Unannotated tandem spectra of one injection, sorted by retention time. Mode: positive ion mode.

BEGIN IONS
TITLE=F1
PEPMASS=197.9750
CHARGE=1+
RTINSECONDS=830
62.9824 100
129.9876 69
142.1593 36
85.9981 14
90.9770 8
79.0410 4
77.0612 3
55.9439 3
55.9220 3
END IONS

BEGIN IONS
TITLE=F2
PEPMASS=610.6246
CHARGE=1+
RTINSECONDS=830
282.2790 100
281.2948 27
299.3054 27
74.0970 24
537.5278 5
468.1359 4
218.8742 4
END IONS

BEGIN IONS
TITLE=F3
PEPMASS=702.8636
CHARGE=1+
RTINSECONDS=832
226.9515 100
90.9771 76
158.9642 72
303.3186 5
362.9253 4
END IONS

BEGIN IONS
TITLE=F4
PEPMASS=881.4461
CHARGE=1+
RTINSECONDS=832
881.4467 100
603.2216 36
329.0269 35
605.2381 31
579.2223 25
270.9857 18
797.5319 8
221.8520 8
221.8738 7
629.2396 6
END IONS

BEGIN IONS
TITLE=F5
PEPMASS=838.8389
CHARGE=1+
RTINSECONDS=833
226.9516 100
158.9643 50
90.9772 42
362.9254 15
430.9137 5
303.3499 5
303.3095 5
294.9384 3
184.0734 3
END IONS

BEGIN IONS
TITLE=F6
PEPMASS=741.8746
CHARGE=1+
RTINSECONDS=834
265.9624 100
129.9877 97
226.9516 86
90.9771 70
158.9641 51
197.9759 27
303.3360 15
62.9823 10
198.9565 7
635.0988 5
END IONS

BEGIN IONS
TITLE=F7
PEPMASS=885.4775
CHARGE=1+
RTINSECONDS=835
885.4776 100
583.2526 68
329.0275 39
629.2324 26
270.9856 19
659.4564 13
347.1944 11
303.3165 8
198.9638 6
146.9822 5
END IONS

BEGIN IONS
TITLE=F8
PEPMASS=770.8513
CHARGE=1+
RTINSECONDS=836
226.9515 100
90.9771 58
158.9642 58
216.7796 13
362.9246 7
294.9398 6
303.3269 4
184.0735 4
END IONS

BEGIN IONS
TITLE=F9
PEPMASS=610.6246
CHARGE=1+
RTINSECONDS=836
282.2787 100
299.3052 36
281.2947 26
74.0971 20
303.3335 14
537.5317 10
287.2681 4
116.1365 4
382.3018 4
251.1219 4
END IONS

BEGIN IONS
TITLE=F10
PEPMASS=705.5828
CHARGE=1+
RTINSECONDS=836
705.5811 100
90.9771 27
220.1587 16
226.9515 14
184.0735 12
158.9639 12
227.9531 6
159.9675 5
END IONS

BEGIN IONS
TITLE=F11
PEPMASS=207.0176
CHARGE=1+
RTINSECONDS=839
115.9643 100
133.9747 33
184.0016 11
156.9907 9
116.9722 8
165.9910 3
END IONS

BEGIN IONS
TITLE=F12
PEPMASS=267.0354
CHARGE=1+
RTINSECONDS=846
73.0474 100
91.0578 92
229.0014 43
252.9831 31
265.0196 16
267.0322 14
247.0109 11
174.8171 9
213.9568 7
END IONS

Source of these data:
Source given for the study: environmental samples
Acquired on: Q Exactive HF
Preparation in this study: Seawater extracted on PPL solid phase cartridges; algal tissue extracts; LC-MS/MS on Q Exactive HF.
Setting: kelp forest site 2
Material: algal tissue extract
Data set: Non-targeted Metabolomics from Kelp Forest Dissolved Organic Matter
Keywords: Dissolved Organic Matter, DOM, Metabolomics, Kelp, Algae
